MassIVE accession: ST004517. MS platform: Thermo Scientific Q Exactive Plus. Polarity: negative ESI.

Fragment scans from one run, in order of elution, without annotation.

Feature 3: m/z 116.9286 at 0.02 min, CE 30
Strong (20-100%): 69.023 / 107.146 / 62.990 / 69.028

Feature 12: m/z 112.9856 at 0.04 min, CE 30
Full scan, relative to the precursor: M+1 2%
Strong (20-100%): 97.439 / 68.937 / 81.968 / 75.313 / 59.760 / 50.744 / 64.348 / 66.639

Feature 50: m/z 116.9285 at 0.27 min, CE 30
Strong (20-100%): 69.025 / 69.022 / 97.442 / 73.699 / 55.899 / 59.757 / 93.459 / 106.589 / 91.613 / 103.564 / 112.451

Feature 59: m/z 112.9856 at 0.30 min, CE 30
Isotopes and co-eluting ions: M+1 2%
Strong (20-100%): 56.904 / 51.890 / 104.353 / 73.653 / 66.750 / 64.888 / 70.394 / 61.781

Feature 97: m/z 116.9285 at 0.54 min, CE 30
Strong (20-100%): 69.024 / 82.278 / 97.438 / 62.060 / 58.883 / 60.001

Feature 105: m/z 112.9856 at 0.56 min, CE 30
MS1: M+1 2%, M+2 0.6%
Strong (20-100%): 69.498 / 90.499 / 82.773 / 109.936 / 68.466 / 85.537

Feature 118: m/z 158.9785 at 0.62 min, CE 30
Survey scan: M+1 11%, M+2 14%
Strong (20-100%): 130.983 / 102.989
Weak (0-20%): 131.984 / 158.978 / 86.994 / 103.989

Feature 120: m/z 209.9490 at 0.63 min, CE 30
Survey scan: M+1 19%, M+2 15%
Strong (20-100%): 61.988 / 209.949
Weak (0-20%): 164.945 / 194.694 / 118.524 / 52.092 / 97.320 / 54.108 / 55.260

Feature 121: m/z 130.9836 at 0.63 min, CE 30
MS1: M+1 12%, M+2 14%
Strong (20-100%): 102.989 / 69.736 / 97.439 / 65.050 / 97.843 / 64.103 / 68.529

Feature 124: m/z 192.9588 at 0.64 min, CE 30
Strong (20-100%): 61.988 / 164.964
Weak (0-20%): 192.958 / 90.933 / 78.959 / 87.112

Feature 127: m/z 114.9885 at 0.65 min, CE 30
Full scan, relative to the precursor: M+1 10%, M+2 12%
Strong (20-100%): 68.687 / 97.441 / 102.924 / 113.359 / 50.798 / 57.686

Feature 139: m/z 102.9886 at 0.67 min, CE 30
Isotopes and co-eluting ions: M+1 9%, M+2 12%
Strong (20-100%): 67.954 / 97.437 / 67.958 / 97.443 / 65.732
Weak (0-20%): 90.020 / 71.770 / 83.824

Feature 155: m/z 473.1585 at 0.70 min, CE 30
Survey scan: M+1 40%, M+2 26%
Strong (20-100%): 259.078 / 473.158 / 231.083
Weak (0-20%): 158.978 / 145.098 / 130.983 / 157.994 / 214.056 / 260.081 / 359.178 / 389.185 / 222.037 / 324.152 / 226.049 / 203.088 / 154.062 / 331.183 / 322.136 / 229.066 / 327.114 / 326.151 / 232.086

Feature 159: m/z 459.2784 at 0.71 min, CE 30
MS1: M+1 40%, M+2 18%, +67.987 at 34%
Strong (20-100%): 459.279 / 145.098 / 192.018
Weak (0-20%): 239.101 / 285.095 / 376.080 / 323.064 / 69.056 / 223.039 / 51.033 / 222.037 / 158.978 / 130.983 / 259.079 / 135.129 / 375.985 / 78.008

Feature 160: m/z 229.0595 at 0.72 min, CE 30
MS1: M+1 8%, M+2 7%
Strong (20-100%): 145.098
Weak (0-20%): 146.102

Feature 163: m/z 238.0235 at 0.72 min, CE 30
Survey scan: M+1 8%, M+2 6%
Strong (20-100%): 154.062
Weak (0-20%): 137.035 / 93.046 / 155.066 / 110.072

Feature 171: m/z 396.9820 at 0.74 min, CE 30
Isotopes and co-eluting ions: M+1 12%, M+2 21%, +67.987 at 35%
Strong (20-100%): 145.098 / 229.059
Weak (0-20%): 128.959 / 146.101

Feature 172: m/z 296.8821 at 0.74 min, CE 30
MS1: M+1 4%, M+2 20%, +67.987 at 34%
Strong (20-100%): 128.959

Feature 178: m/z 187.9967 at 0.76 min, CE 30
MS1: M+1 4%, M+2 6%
Strong (20-100%): 104.035
Weak (0-20%): 72.009 / 74.025

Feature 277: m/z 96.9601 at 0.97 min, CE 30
Strong (20-100%): 96.960
Weak (0-20%): 78.959 / 79.957

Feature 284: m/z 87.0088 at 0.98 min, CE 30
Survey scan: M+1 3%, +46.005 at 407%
Strong (20-100%): 87.009
Weak (0-20%): 59.014

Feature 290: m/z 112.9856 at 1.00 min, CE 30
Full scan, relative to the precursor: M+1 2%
Strong (20-100%): 69.791 / 109.107 / 62.411 / 80.651 / 56.870

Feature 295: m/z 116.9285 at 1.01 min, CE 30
Strong (20-100%): 89.822 / 100.314 / 86.036

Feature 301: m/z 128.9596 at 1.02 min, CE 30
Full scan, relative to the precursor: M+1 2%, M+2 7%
Strong (20-100%): 69.498 / 97.440 / 126.632 / 112.871 / 77.280 / 112.453 / 54.510 / 64.145

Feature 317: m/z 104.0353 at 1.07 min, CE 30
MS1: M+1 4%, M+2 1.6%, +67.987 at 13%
Strong (20-100%): 68.416 / 97.537 / 73.498 / 100.822 / 51.336

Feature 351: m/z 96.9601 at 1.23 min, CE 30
Strong (20-100%): 96.960
Weak (0-20%): 78.959 / 79.957

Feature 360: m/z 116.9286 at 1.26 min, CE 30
Strong (20-100%): 97.439 / 94.335 / 54.859

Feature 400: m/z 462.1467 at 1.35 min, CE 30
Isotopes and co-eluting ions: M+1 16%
Strong (20-100%): 61.988
Weak (0-20%): 416.062 / 281.055

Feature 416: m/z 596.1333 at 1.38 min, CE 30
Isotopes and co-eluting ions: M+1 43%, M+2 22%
Strong (20-100%): 415.059 / 596.133
Weak (0-20%): 189.996 / 180.067 / 307.002 / 279.007 / 251.996 / 325.013 / 416.062 / 415.115 / 103.920 / 334.308 / 89.860 / 272.883 / 217.028

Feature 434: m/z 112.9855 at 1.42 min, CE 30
Strong (20-100%): 68.590 / 68.594 / 97.441 / 55.918 / 71.555 / 104.140 / 87.647 / 57.118 / 52.535 / 73.605

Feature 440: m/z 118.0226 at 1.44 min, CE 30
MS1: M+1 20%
Strong (20-100%): 68.148 / 97.439

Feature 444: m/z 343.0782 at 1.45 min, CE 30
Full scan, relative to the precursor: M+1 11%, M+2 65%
Strong (20-100%): 115.003 / 71.014
Weak (0-20%): 251.140

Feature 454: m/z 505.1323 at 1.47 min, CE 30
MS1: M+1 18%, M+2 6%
Strong (20-100%): 222.041 / 162.020 / 160.041 / 150.056
Weak (0-20%): 282.084 / 150.042 / 223.045 / 70.013 / 256.224 / 203.231 / 143.138 / 54.000

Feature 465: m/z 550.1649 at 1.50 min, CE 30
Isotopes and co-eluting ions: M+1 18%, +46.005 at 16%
Strong (20-100%): 267.073 / 282.084 / 150.042 / 135.031
Weak (0-20%): 268.076 / 134.014 / 210.127 / 327.127 / 110.148

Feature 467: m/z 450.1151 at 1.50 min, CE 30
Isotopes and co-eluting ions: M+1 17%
Strong (20-100%): 222.040 / 162.019 / 150.055 / 160.041
Weak (0-20%): 222.063 / 134.025 / 289.133

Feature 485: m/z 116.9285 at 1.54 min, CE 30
Strong (20-100%): 55.911 / 111.699 / 63.002 / 50.842 / 62.002 / 60.628 / 56.858

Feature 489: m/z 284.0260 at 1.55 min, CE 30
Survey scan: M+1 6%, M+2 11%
Strong (20-100%): 256.030 / 139.984 / 284.026 / 142.946 / 98.957 / 114.951
Weak (0-20%): 228.036 / 181.995 / 150.042 / 152.030 / 257.032 / 151.027 / 61.988 / 210.025 / 95.935 / 238.020 / 233.780 / 96.943 / 248.052 / 98.906

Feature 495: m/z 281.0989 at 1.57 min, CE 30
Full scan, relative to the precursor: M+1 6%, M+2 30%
Strong (20-100%): 150.042 / 61.988
Weak (0-20%): 133.015 / 218.104 / 126.031 / 254.036

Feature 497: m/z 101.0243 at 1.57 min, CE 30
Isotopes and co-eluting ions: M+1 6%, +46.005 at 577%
Strong (20-100%): 77.417

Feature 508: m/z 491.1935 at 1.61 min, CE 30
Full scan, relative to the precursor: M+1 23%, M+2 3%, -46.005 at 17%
Strong (20-100%): 103.920 / 217.004 / 87.925 / 123.946
Weak (0-20%): 401.198 / 219.021 / 202.018 / 97.054 / 98.071

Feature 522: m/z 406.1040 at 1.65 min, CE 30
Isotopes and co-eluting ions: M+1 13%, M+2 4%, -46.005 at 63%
Strong (20-100%): 103.920 / 87.925 / 123.946
Weak (0-20%): 217.004 / 360.099 / 107.952 / 151.941 / 316.109 / 87.050 / 61.988

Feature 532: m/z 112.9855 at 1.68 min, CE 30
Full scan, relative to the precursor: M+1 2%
Strong (20-100%): 97.438 / 76.934 / 51.331

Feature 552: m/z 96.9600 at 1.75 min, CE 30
Strong (20-100%): 96.960 / 78.959
Weak (0-20%): 79.957

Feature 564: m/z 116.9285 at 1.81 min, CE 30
Strong (20-100%): 85.096 / 77.785

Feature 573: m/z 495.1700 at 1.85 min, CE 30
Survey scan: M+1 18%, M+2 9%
Strong (20-100%): 61.988

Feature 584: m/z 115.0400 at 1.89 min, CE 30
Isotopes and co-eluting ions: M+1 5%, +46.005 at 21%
Strong (20-100%): 72.096

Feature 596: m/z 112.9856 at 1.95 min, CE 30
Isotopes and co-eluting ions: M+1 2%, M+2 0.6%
Strong (20-100%): 51.525 / 97.439 / 54.073 / 95.315 / 83.173 / 109.477 / 97.879 / 80.476 / 91.263 / 57.025 / 70.741

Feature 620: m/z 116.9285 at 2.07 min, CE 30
Strong (20-100%): 106.494 / 108.225

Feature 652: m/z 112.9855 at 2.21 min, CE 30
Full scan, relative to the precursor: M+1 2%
Strong (20-100%): 105.919 / 67.572

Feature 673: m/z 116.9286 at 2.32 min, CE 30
Strong (20-100%): 61.501 / 107.449 / 77.125 / 72.874

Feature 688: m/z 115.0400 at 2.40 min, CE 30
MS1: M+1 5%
Strong (20-100%): 61.818

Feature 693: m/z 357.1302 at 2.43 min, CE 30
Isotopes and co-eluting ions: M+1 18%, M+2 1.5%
Strong (20-100%): 115.040
Weak (0-20%): 75.239 / 267.133 / 286.428 / 67.139 / 338.635 / 129.293 / 58.919

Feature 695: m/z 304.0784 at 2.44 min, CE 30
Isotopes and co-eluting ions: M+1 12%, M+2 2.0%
Strong (20-100%): 61.988

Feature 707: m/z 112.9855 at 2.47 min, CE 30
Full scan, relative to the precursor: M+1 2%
Strong (20-100%): 52.278 / 83.256 / 102.810

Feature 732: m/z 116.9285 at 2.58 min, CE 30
Strong (20-100%): 92.467 / 56.202 / 97.595

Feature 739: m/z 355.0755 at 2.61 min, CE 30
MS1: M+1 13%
Strong (20-100%): 112.985 / 68.996
Weak (0-20%): 264.289 / 344.976 / 54.082

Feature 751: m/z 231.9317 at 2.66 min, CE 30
Strong (20-100%): 164.072 / 147.045
Weak (0-20%): 99.926 / 115.921 / 72.009 / 175.942 / 187.942 / 116.928 / 143.952 / 144.923

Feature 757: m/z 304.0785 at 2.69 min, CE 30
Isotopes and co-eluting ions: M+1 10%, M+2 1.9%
Strong (20-100%): 61.988

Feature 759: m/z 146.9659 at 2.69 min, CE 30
Strong (20-100%): 61.988
Weak (0-20%): 99.009 / 102.949 / 72.934

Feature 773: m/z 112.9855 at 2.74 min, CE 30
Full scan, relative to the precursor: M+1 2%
Strong (20-100%): 62.142 / 64.266 / 59.736 / 58.787

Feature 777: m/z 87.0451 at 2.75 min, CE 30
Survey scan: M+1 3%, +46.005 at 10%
Strong (20-100%): 87.045
Weak (0-20%): 85.488 / 56.957 / 70.598 / 56.813 / 66.451

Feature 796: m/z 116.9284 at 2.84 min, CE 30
Strong (20-100%): 83.684 / 51.745 / 60.576

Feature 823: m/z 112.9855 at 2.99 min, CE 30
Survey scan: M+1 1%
Strong (20-100%): 77.047 / 62.090 / 70.493 / 82.185 / 51.884 / 99.534
